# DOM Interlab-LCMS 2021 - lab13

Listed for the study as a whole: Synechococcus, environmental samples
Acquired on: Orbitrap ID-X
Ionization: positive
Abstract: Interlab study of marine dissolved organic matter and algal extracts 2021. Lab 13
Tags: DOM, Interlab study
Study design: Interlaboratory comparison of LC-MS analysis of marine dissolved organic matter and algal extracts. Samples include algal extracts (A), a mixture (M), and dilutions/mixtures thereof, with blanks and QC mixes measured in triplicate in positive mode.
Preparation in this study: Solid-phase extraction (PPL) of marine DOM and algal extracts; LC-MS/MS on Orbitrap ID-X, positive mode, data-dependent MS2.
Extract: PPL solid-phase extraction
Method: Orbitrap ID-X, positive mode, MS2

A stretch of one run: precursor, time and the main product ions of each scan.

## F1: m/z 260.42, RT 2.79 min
vs (> 50 %): [260.42]
m (5–20 %): [96.18 / 137.07 / 149.24 / 155.10 / 173.11 / 173.12 / 183.29 / 196.16 / 260.39]

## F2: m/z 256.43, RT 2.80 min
vs (> 50 %): [89.15 / 133.22 / 239.39]
m (5–20 %): [151.25 / 177.29 / 195.32 / 256.40]
w (≤ 5 %): [256.41 / 256.44 / 256.52]

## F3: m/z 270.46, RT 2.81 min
vs (> 50 %): [89.15 / 239.39 / 270.44]
s (20–50 %): [133.22]
m (5–20 %): [252.37 / 270.36 / 270.40 / 270.41 / 270.49 / 270.55]

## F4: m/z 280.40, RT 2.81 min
vs (> 50 %): [280.40 / 280.43 / 280.47]
s (20–50 %): [248.34 / 262.37 / 280.37]
m (5–20 %): [174.26 / 202.29 / 220.28 / 220.31]

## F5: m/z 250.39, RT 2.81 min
vs (> 50 %): [250.39 / 250.43]
s (20–50 %): [232.31 / 250.35 / 250.38]
m (5–20 %): [105.14 / 169.25 / 204.28 / 232.36 / 250.33]

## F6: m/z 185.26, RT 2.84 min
vs (> 50 %): [85.04]
s (20–50 %): [103.07]
m (5–20 %): [79.13 / 118.10 / 121.10 / 125.18 / 126.11 / 144.14 / 162.17 / 173.54]

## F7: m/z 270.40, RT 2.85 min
vs (> 50 %): [89.15 / 239.39 / 270.44]
s (20–50 %): [133.22 / 270.40]
m (5–20 %): [192.29 / 196.33 / 252.41 / 270.42 / 270.55]

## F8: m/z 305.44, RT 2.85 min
vs (> 50 %): [102.16 / 287.41 / 305.45]
s (20–50 %): [84.13 / 98.16 / 116.19 / 144.21 / 162.24 / 176.27 / 181.24]

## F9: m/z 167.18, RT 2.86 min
vs (> 50 %): [85.04]
s (20–50 %): [103.07]
m (5–20 %): [57.02 / 79.13 / 93.16 / 107.19 / 121.10 / 167.19 / 167.24 / 167.27]

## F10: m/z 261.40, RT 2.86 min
vs (> 50 %): [261.39]
m (5–20 %): [84.13 / 86.18 / 132.23 / 183.29]
w (≤ 5 %): [72.15 / 102.16 / 130.18 / 198.31 / 261.43]

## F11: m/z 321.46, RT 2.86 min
vs (> 50 %): [321.46]
s (20–50 %): [321.50]
m (5–20 %): [289.40 / 303.43 / 304.42 / 321.43 / 321.54]
w (≤ 5 %): [146.84 / 146.86 / 173.54]

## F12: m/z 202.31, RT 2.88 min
vs (> 50 %): [121.18 / 149.21 / 185.26]
s (20–50 %): [85.11 / 93.16 / 107.16 / 167.24 / 202.31]
m (5–20 %): [79.13 / 139.21]

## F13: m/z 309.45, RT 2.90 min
vs (> 50 %): [135.18 / 161.26]
s (20–50 %): [209.32 / 237.35 / 261.38 / 279.37 / 293.40 / 293.44 / 294.43]
m (5–20 %): [279.41]

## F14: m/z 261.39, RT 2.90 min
vs (> 50 %): [261.39]
s (20–50 %): [86.18]
m (5–20 %): [84.13 / 130.18 / 132.23 / 183.29 / 198.31]
w (≤ 5 %): [72.15 / 244.36 / 261.43]

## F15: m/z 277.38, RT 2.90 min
vs (> 50 %): [277.38 / 277.43]
s (20–50 %): [277.39]
m (5–20 %): [139.18 / 158.24 / 173.54 / 214.13 / 214.15 / 231.34 / 259.36]

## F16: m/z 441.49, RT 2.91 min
vs (> 50 %): [284.41 / 286.43]
m (5–20 %): [173.55 / 227.30 / 283.41 / 285.42 / 298.44 / 300.42 / 314.45 / 315.46]

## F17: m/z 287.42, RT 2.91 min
vs (> 50 %): [287.42]
s (20–50 %): [75.10]
m (5–20 %): [61.07 / 98.16 / 107.19 / 133.23 / 161.26 / 179.28 / 243.38 / 287.46]

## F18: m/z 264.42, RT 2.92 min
vs (> 50 %): [264.42]
s (20–50 %): [264.38]
m (5–20 %): [127.20 / 155.22 / 190.31 / 204.30 / 229.33 / 246.36 / 246.39 / 264.46]

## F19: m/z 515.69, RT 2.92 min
vs (> 50 %): [173.54 / 355.64]
s (20–50 %): [312.42 / 313.42 / 327.58]
m (5–20 %): [154.43 / 160.93 / 326.48 / 333.54 / 481.61]

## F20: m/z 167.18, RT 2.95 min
vs (> 50 %): [85.04]
s (20–50 %): [103.07]
m (5–20 %): [57.02 / 79.13 / 93.16 / 107.19 / 121.10 / 149.24 / 167.19 / 167.24]

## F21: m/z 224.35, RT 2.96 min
vs (> 50 %): [114.08 / 142.10 / 224.35 / 224.39]
s (20–50 %): [93.16 / 160.13 / 165.22]
m (5–20 %): [98.07 / 121.18 / 132.11]

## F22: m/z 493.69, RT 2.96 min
vs (> 50 %): [138.19 / 204.29]
s (20–50 %): [126.18 / 168.23 / 186.26]
m (5–20 %): [139.20 / 144.21 / 205.29 / 290.41]
w (≤ 5 %): [169.24]

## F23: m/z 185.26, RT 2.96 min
vs (> 50 %): [85.04]
s (20–50 %): [103.07]
m (5–20 %): [79.13 / 93.16 / 121.10 / 121.18 / 125.18 / 126.11 / 144.14 / 185.35]

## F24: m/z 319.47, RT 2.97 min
vs (> 50 %): [84.13 / 144.21 / 176.27]
s (20–50 %): [116.19 / 319.45 / 319.48]
m (5–20 %): [158.24 / 159.22 / 242.34 / 319.52]

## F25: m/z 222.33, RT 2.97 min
vs (> 50 %): [162.24 / 222.33 / 222.37]
s (20–50 %): [58.12 / 112.08 / 119.17 / 222.32 / 222.41]
m (5–20 %): [91.14 / 178.30]

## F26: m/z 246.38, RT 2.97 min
vs (> 50 %): [125.18 / 246.39]
s (20–50 %): [110.17 / 142.23 / 184.28 / 246.36]
m (5–20 %): [97.16 / 152.22 / 246.38 / 246.43]

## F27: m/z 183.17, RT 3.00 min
vs (> 50 %): [114.08 / 132.10]
s (20–50 %): [73.01 / 160.13]
m (5–20 %): [57.00 / 91.04 / 95.18 / 119.09 / 123.20 / 142.10]

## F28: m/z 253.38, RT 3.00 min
vs (> 50 %): [89.15 / 103.14]
s (20–50 %): [87.13 / 133.22]
m (5–20 %): [59.11 / 121.21 / 131.20 / 207.33 / 253.37 / 253.41]

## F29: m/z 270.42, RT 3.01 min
vs (> 50 %): [89.15 / 103.14 / 207.33 / 253.38 / 270.44]
s (20–50 %): [87.13 / 121.21 / 133.22 / 235.35 / 270.41]

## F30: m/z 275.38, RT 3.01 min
vs (> 50 %): [275.38]
m (5–20 %): [189.11 / 194.12 / 212.15 / 217.32 / 275.41]
w (≤ 5 %): [57.13 / 114.08 / 173.54 / 275.45]

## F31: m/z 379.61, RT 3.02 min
vs (> 50 %): [232.31 / 250.33]
s (20–50 %): [379.57]
m (5–20 %): [71.16 / 105.14 / 173.54 / 233.31 / 251.34 / 361.50 / 379.53]

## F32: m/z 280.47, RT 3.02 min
vs (> 50 %): [280.47]
s (20–50 %): [280.43]
m (5–20 %): [164.31 / 216.13 / 280.37 / 280.39]
w (≤ 5 %): [138.26 / 172.09 / 188.26 / 262.37]

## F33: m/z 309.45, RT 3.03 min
vs (> 50 %): [309.45]
s (20–50 %): [59.11 / 309.49]
m (5–20 %): [146.23 / 268.38 / 277.39 / 277.49 / 291.42 / 292.41 / 309.41]

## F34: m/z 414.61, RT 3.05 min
vs (> 50 %): [101.16]
s (20–50 %): [99.14 / 129.22 / 157.24 / 173.54 / 175.27]
m (5–20 %): [125.18 / 143.21 / 397.51 / 414.58]

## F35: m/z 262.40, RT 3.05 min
vs (> 50 %): [245.37]
s (20–50 %): [79.10 / 173.54 / 245.34]
m (5–20 %): [93.16 / 217.31 / 217.35 / 227.31 / 231.34 / 246.39]

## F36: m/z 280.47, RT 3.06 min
vs (> 50 %): [136.21 / 169.22 / 173.54 / 196.29 / 197.24 / 208.34 / 264.42]
s (20–50 %): [127.16 / 222.33 / 223.33]

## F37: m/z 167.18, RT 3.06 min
vs (> 50 %): [85.04]
s (20–50 %): [103.07]
m (5–20 %): [57.02 / 57.09 / 79.13 / 107.19 / 121.10 / 139.21 / 149.24 / 167.24]

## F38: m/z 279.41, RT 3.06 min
vs (> 50 %): [279.37 / 279.41]
s (20–50 %): [149.17 / 219.27 / 261.38]
m (5–20 %): [163.25 / 201.25 / 216.13 / 247.35 / 279.45]

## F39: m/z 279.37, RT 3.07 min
vs (> 50 %): [279.37 / 279.41]
s (20–50 %): [149.17 / 219.27 / 261.38]
m (5–20 %): [163.25 / 172.09 / 234.15 / 247.35 / 279.45]

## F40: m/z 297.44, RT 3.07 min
vs (> 50 %): [297.44]
s (20–50 %): [233.16 / 256.52 / 279.41 / 297.48]
m (5–20 %): [110.17 / 159.09 / 173.55 / 215.13 / 265.38]

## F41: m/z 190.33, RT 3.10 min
vs (> 50 %): [81.15 / 95.18 / 140.25 / 190.33]
s (20–50 %): [98.16 / 99.18 / 123.20 / 149.17 / 155.26]
m (5–20 %): [172.30]

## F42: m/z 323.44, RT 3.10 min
vs (> 50 %): [323.44 / 323.48]
s (20–50 %): [291.39 / 323.52]
m (5–20 %): [173.54 / 273.36 / 291.42 / 305.42 / 305.45 / 307.43]

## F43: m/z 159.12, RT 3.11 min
vs (> 50 %): [71.12]
s (20–50 %): [55.99 / 85.11 / 113.17]
m (5–20 %): [57.09 / 91.04 / 99.14 / 115.09 / 136.08 / 159.25]

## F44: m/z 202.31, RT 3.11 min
vs (> 50 %): [112.19 / 144.24 / 185.26]
s (20–50 %): [84.16 / 121.18 / 125.18 / 149.21]
m (5–20 %): [85.11 / 167.24 / 202.34]

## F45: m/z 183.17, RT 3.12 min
vs (> 50 %): [114.08]
m (5–20 %): [57.00 / 73.01 / 91.04 / 119.09 / 123.20 / 132.11 / 142.10 / 160.13 / 183.33]

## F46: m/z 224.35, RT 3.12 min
vs (> 50 %): [114.08 / 132.11 / 160.13 / 224.35 / 224.39]
s (20–50 %): [93.16 / 142.10 / 165.22]
m (5–20 %): [79.13 / 121.18]

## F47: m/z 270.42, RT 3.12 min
vs (> 50 %): [89.15 / 103.14 / 270.44]
s (20–50 %): [87.13 / 133.22 / 207.33 / 211.24 / 253.38 / 270.40 / 270.47]

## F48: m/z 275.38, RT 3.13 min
vs (> 50 %): [275.38]
s (20–50 %): [194.12]
m (5–20 %): [98.16 / 171.08 / 197.32 / 211.35 / 212.15 / 217.32 / 257.41 / 275.41]

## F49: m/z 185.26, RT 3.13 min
vs (> 50 %): [85.04]
s (20–50 %): [79.13 / 85.11 / 93.16 / 103.07 / 107.16 / 121.18 / 125.18 / 149.21]
m (5–20 %): [185.26]

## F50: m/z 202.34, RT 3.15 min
vs (> 50 %): [149.21 / 185.26]
s (20–50 %): [121.18]
m (5–20 %): [84.16 / 85.11 / 107.16 / 112.19 / 144.24 / 167.24 / 202.31]

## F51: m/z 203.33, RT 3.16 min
vs (> 50 %): [121.18 / 149.21 / 185.26]
s (20–50 %): [55.07 / 79.13 / 85.11 / 93.16 / 107.16 / 167.24 / 186.27]

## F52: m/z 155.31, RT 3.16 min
vs (> 50 %): [114.20 / 155.31]
s (20–50 %): [73.15]
m (5–20 %): [55.11 / 73.01 / 91.04 / 114.08 / 132.11]
w (≤ 5 %): [79.13 / 83.17]

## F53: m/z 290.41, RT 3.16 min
vs (> 50 %): [138.19 / 139.20]
s (20–50 %): [144.21]
m (5–20 %): [98.16 / 126.18 / 127.18 / 145.21 / 169.24 / 187.26 / 232.31]

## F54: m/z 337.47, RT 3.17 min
vs (> 50 %): [337.47 / 337.51]
s (20–50 %): [319.45 / 337.55]
m (5–20 %): [146.85 / 173.54 / 261.38 / 305.42 / 320.43 / 337.44]

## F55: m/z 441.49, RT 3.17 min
vs (> 50 %): [284.41 / 286.43]
s (20–50 %): [412.59]
m (5–20 %): [173.55 / 254.37 / 283.41 / 285.42 / 300.42 / 314.45 / 407.54]

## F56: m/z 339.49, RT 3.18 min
vs (> 50 %): [339.49]
s (20–50 %): [321.46 / 339.53]
m (5–20 %): [173.54 / 193.29 / 277.43 / 303.43 / 307.43 / 322.41 / 339.57]

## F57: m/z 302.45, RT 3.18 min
vs (> 50 %): [302.45]
s (20–50 %): [302.47]
m (5–20 %): [173.54 / 238.14 / 302.44 / 302.49 / 302.51]
w (≤ 5 %): [228.35 / 256.17 / 267.39]

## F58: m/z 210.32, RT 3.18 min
vs (> 50 %): [210.32 / 210.36]
s (20–50 %): [136.25 / 146.17 / 150.24 / 173.54 / 178.26 / 192.29 / 210.28 / 210.39]

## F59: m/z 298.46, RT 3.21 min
vs (> 50 %): [298.46 / 298.50]
s (20–50 %): [114.20]
m (5–20 %): [70.13 / 173.55 / 252.41 / 280.43 / 280.47 / 298.42 / 298.44]

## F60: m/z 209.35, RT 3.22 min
vs (> 50 %): [59.11 / 85.04 / 89.15 / 209.34]
s (20–50 %): [103.07 / 133.22 / 209.30 / 209.37]
m (5–20 %): [93.16 / 149.24]
